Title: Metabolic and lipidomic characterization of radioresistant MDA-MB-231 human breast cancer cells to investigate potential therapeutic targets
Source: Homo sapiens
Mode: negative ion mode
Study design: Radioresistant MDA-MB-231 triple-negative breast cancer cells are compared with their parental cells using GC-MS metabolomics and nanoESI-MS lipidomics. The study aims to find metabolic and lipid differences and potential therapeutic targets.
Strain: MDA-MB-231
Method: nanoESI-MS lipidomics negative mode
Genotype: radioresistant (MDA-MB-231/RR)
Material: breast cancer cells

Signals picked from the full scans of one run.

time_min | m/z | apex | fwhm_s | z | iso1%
0.99 | 1088.4 | 2.7e3 | 13 | - | -
0.99 | 509.1 | 4.6e3 | 8 | - | -
0.99 | 581.8 | 3.4e3 | 4 | - | -
0.99 | 776.6 | 3.4e3 | 6 | - | -
0.99 | 1063.1 | 3.1e3 | 10 | - | -
0.99 | 783.2 | 2.9e3 | 9 | - | -
1.00 | 578.2 | 5.7e3 | 5 | - | -
1.00 | 863.7 | 5.3e3 | 5 | - | -
1.00 | 567.0 | 4.6e3 | 7 | - | -
1.00 | 818.8 | 3.5e3 | 1 | - | -
1.00 | 865.5 | 3.1e3 | 6 | - | -
1.00 | 558.9 | 6.9e3 | 5 | - | -
1.00 | 556.8 | 5.7e3 | 4 | - | -
1.00 | 1063.5 | 4.2e3 | 2 | - | -
1.00 | 617.1 | 4.0e3 | 8 | - | -
1.00 | 1068.5 | 3.5e3 | 4 | - | -
1.00 | 883.5 | 2.9e3 | 4 | - | -
1.00 | 583.6 | 5.9e3 | 3 | - | -
1.00 | 595.2 | 5.8e3 | 8 | - | -
1.00 | 761.6 | 5.6e3 | 4 | - | -
1.00 | 818.4 | 5.4e3 | 6 | - | -
1.00 | 750.6 | 5.1e3 | 3 | - | -
1.00 | 600.1 | 4.7e3 | 4 | - | -
1.00 | 640.1 | 3.4e3 | 8 | - | -
1.00 | 886.2 | 3.3e3 | 1 | - | -
1.00 | 1038.3 | 3.2e3 | 7 | - | -
1.00 | 718.6 | 6.0e3 | 7 | - | -
1.00 | 592.1 | 5.6e3 | 10 | 1 | 59
1.00 | 749.5 | 3.7e3 | 5 | - | -
1.00 | 764.5 | 2.7e3 | 7 | - | -
1.00 | 886.6 | 7.0e3 | 7 | 1 | 89
1.00 | 588.0 | 5.6e3 | 10 | - | -
1.00 | 759.1 | 4.4e3 | 8 | - | -
1.00 | 511.2 | 4.1e3 | 4 | - | -
1.00 | 595.8 | 3.6e3 | 2 | - | -
1.00 | 1066.8 | 3.5e3 | 8 | - | -
1.01 | 592.4 | 4.3e3 | 3 | - | -
1.01 | 540.1 | 3.6e3 | 8 | - | -
1.01 | 598.2 | 3.3e3 | 7 | - | -
1.01 | 820.5 | 2.9e3 | 8 | 1 | 60
1.01 | 610.1 | 6.2e3 | 2 | - | -
1.01 | 538.9 | 5.8e3 | 6 | - | -
1.01 | 568.2 | 5.6e3 | 6 | - | -
1.01 | 560.1 | 4.2e3 | 9 | - | -
1.01 | 838.6 | 3.6e3 | 4 | - | -
1.01 | 716.6 | 3.1e3 | 4 | - | -
1.01 | 575.7 | 2.9e3 | 3 | - | -
1.01 | 742.6 | 2.8e3 | 4 | - | -
1.01 | 1042.7 | 2.7e3 | 4 | - | -
1.01 | 759.4 | 5.9e3 | 3 | - | -
1.01 | 888.6 | 3.2e3 | 9 | - | -
1.01 | 1088.7 | 3.2e3 | 3 | - | -
1.01 | 1060.4 | 3.2e3 | 3 | - | -
1.01 | 624.2 | 3.0e3 | 6 | - | -
1.01 | 550.0 | 5.0e3 | 2 | - | -
1.01 | 790.4 | 5.0e3 | 6 | - | -
1.01 | 593.6 | 4.1e3 | 4 | - | -
1.01 | 1068.2 | 4.1e3 | 6 | - | -
1.01 | 757.6 | 3.5e3 | 2 | - | -
1.01 | 507.0 | 2.8e3 | 17 | - | -
1.01 | 812.6 | 2.7e3 | 5 | - | -
1.01 | 747.7 | 6.7e3 | 1 | - | -
1.01 | 558.3 | 4.3e3 | 1 | - | -
1.01 | 722.6 | 3.9e3 | 5 | - | -
1.01 | 1065.2 | 3.4e3 | 3 | - | -
1.01 | 790.9 | 3.1e3 | 1 | - | -
1.01 | 716.6 | 2.9e3 | 3 | - | -
1.01 | 804.8 | 2.9e3 | 4 | - | -
1.02 | 589.9 | 3.9e3 | 3 | - | -
1.02 | 1062.6 | 2.9e3 | 4 | - | -
1.02 | 834.1 | 2.9e3 | 1 | - | -
1.02 | 1090.6 | 2.8e3 | 3 | - | -
1.02 | 596.4 | 5.8e3 | 4 | - | -
1.02 | 766.6 | 4.2e3 | 9 | - | -
1.02 | 550.1 | 3.8e3 | 15 | - | -
1.02 | 1064.1 | 2.9e3 | 4 | - | -
1.02 | 549.0 | 2.7e3 | 11 | - | -
1.02 | 607.3 | 5.5e3 | 7 | - | -
1.02 | 774.6 | 3.4e3 | 6 | - | -
1.02 | 719.6 | 4.9e3 | 6 | - | -
1.02 | 835.6 | 4.9e3 | 8 | - | -
1.02 | 1093.7 | 3.1e3 | 4 | - | -
1.03 | 566.4 | 6.7e3 | 1 | - | -
1.03 | 568.1 | 5.8e3 | 5 | - | -
1.03 | 597.4 | 4.3e3 | 4 | - | -
1.03 | 777.5 | 3.0e3 | 11 | - | -
1.03 | 607.0 | 6.5e3 | 5 | - | -
1.03 | 539.3 | 4.8e3 | 3 | - | -
1.03 | 750.7 | 4.6e3 | 4 | - | -
1.03 | 578.6 | 3.7e3 | 4 | - | -
1.03 | 618.2 | 3.4e3 | 5 | - | -
1.03 | 551.5 | 2.9e3 | 4 | - | -
1.03 | 1037.6 | 2.8e3 | 4 | - | -
1.03 | 760.9 | 6.3e3 | 6 | 1 | 54
1.03 | 831.4 | 3.6e3 | 9 | - | -
1.03 | 775.7 | 3.5e3 | 5 | - | -
1.03 | 579.2 | 3.5e3 | 3 | - | -
1.03 | 776.6 | 3.2e3 | 6 | - | -
1.03 | 551.8 | 3.1e3 | 2 | - | -
1.03 | 837.5 | 2.8e3 | 9 | - | -
1.03 | 1012.8 | 2.8e3 | 1 | - | -
1.03 | 1059.3 | 2.7e3 | 4 | - | -
1.03 | 644.1 | 2.7e3 | 2 | - | -
1.03 | 759.7 | 5.4e3 | 1 | - | -
1.03 | 758.2 | 5.3e3 | 9 | - | -
1.03 | 831.6 | 4.4e3 | 3 | - | -
1.03 | 632.0 | 4.3e3 | 11 | - | -
1.03 | 721.6 | 3.4e3 | 3 | - | -
1.03 | 533.0 | 3.3e3 | 9 | - | -
1.03 | 509.1 | 6.0e3 | 6 | - | -
1.03 | 556.9 | 5.4e3 | 6 | - | -
1.04 | 577.9 | 4.9e3 | 6 | - | -
1.04 | 567.4 | 4.0e3 | 1 | - | -
1.04 | 1062.4 | 3.4e3 | 6 | - | -
1.04 | 792.4 | 3.2e3 | 3 | 1 | 57
1.04 | 1042.5 | 2.9e3 | 6 | 1 | 72
1.04 | 611.4 | 5.8e3 | 4 | - | -
1.04 | 863.6 | 4.9e3 | 4 | - | -
1.04 | 766.6 | 3.8e3 | 6 | - | -
1.04 | 1039.9 | 3.7e3 | 6 | 1 | 92
1.04 | 556.6 | 3.6e3 | 2 | - | -
1.04 | 804.4 | 2.8e3 | 7 | - | -
1.04 | 538.0 | 5.3e3 | 13 | - | -
1.04 | 556.9 | 5.2e3 | 11 | - | -
1.04 | 590.1 | 4.2e3 | 7 | - | -
1.04 | 806.6 | 4.2e3 | 1 | - | -
1.04 | 556.1 | 2.7e3 | 3 | - | -
1.04 | 638.1 | 2.7e3 | 7 | - | -
1.04 | 643.4 | 2.7e3 | 3 | - | -
1.04 | 805.3 | 4.1e3 | 2 | - | -
1.04 | 834.7 | 3.9e3 | 4 | - | -
1.04 | 861.7 | 3.8e3 | 2 | - | -
1.04 | 510.9 | 3.4e3 | 2 | - | -
1.04 | 816.5 | 2.9e3 | 5 | 1 | 56
1.04 | 1061.6 | 2.7e3 | 16 | - | -
1.04 | 818.5 | 6.1e3 | 8 | - | -
1.04 | 809.6 | 4.4e3 | 2 | - | -
1.04 | 631.3 | 3.7e3 | 2 | - | -
1.04 | 617.4 | 3.7e3 | 3 | - | -
1.04 | 1014.5 | 2.7e3 | 3 | - | -
1.05 | 560.7 | 6.3e3 | 7 | - | -
1.05 | 534.4 | 4.4e3 | 2 | - | -
1.05 | 614.3 | 4.2e3 | 4 | - | -
1.05 | 537.8 | 4.0e3 | 3 | - | -
1.05 | 718.1 | 3.2e3 | 1 | - | -
1.05 | 641.6 | 3.0e3 | 17 | - | -
1.05 | 606.7 | 6.7e3 | 4 | - | -
1.05 | 784.9 | 5.3e3 | 8 | - | -
1.05 | 538.3 | 5.0e3 | 5 | - | -
1.05 | 631.1 | 4.3e3 | 6 | - | -
1.05 | 591.3 | 4.1e3 | 4 | - | -
1.05 | 1068.2 | 3.0e3 | 3 | - | -
1.05 | 611.1 | 6.9e3 | 3 | - | -
1.05 | 759.3 | 5.2e3 | 7 | - | -
1.05 | 784.4 | 4.4e3 | 5 | - | -
1.05 | 1041.7 | 3.7e3 | 13 | - | -
1.05 | 618.4 | 3.3e3 | 1 | - | -
1.05 | 641.3 | 2.8e3 | 8 | - | -
1.05 | 1063.2 | 2.8e3 | 6 | - | -
1.05 | 791.4 | 2.7e3 | 7 | - | -
1.05 | 830.7 | 2.7e3 | 3 | - | -
1.05 | 609.3 | 6.8e3 | 3 | - | -
1.05 | 580.0 | 3.9e3 | 3 | - | -
1.05 | 745.6 | 3.2e3 | 11 | - | -
1.05 | 556.3 | 3.1e3 | 2 | - | -
1.05 | 719.8 | 3.1e3 | 1 | - | -
1.06 | 534.6 | 6.6e3 | 1 | - | -
1.06 | 558.1 | 5.6e3 | 7 | - | -
1.06 | 1061.7 | 3.8e3 | 6 | - | -
1.06 | 600.5 | 3.2e3 | 7 | - | -
1.06 | 773.5 | 3.1e3 | 11 | - | -
1.06 | 634.4 | 3.1e3 | 23 | - | -
1.06 | 744.7 | 2.9e3 | 8 | - | -
1.06 | 751.7 | 2.9e3 | 1 | - | -
1.06 | 610.5 | 6.2e3 | 2 | - | -
1.06 | 581.2 | 3.9e3 | 5 | - | -
1.06 | 721.6 | 3.9e3 | 3 | - | -
1.06 | 581.0 | 3.5e3 | 9 | - | -
1.06 | 596.1 | 6.2e3 | 12 | - | -
1.06 | 612.2 | 5.9e3 | 5 | - | -
1.06 | 511.0 | 4.4e3 | 8 | - | -
1.06 | 579.1 | 3.8e3 | 9 | - | -
1.06 | 833.3 | 3.7e3 | 8 | - | -
1.06 | 774.5 | 3.2e3 | 3 | - | -
1.06 | 838.5 | 2.9e3 | 3 | - | -
1.06 | 580.2 | 4.9e3 | 6 | - | -
1.06 | 1069.0 | 3.1e3 | 1 | 1 | 66
1.06 | 604.7 | 2.7e3 | 11 | - | -
1.06 | 588.3 | 5.1e3 | 1 | - | -
1.06 | 593.3 | 3.7e3 | 3 | - | -
1.06 | 844.5 | 3.4e3 | 8 | - | -
1.07 | 1064.5 | 4.5e3 | 11 | - | -
1.07 | 628.2 | 2.7e3 | 2 | 1 | 63
1.07 | 718.6 | 6.6e3 | 2 | - | -
1.07 | 597.1 | 4.3e3 | 3 | - | -
1.07 | 597.6 | 4.1e3 | 22 | - | -
1.07 | 863.3 | 3.3e3 | 3 | - | -
1.07 | 634.0 | 3.1e3 | 10 | - | -
1.07 | 533.1 | 3.0e3 | 5 | - | -
1.07 | 1090.7 | 2.7e3 | 3 | - | -
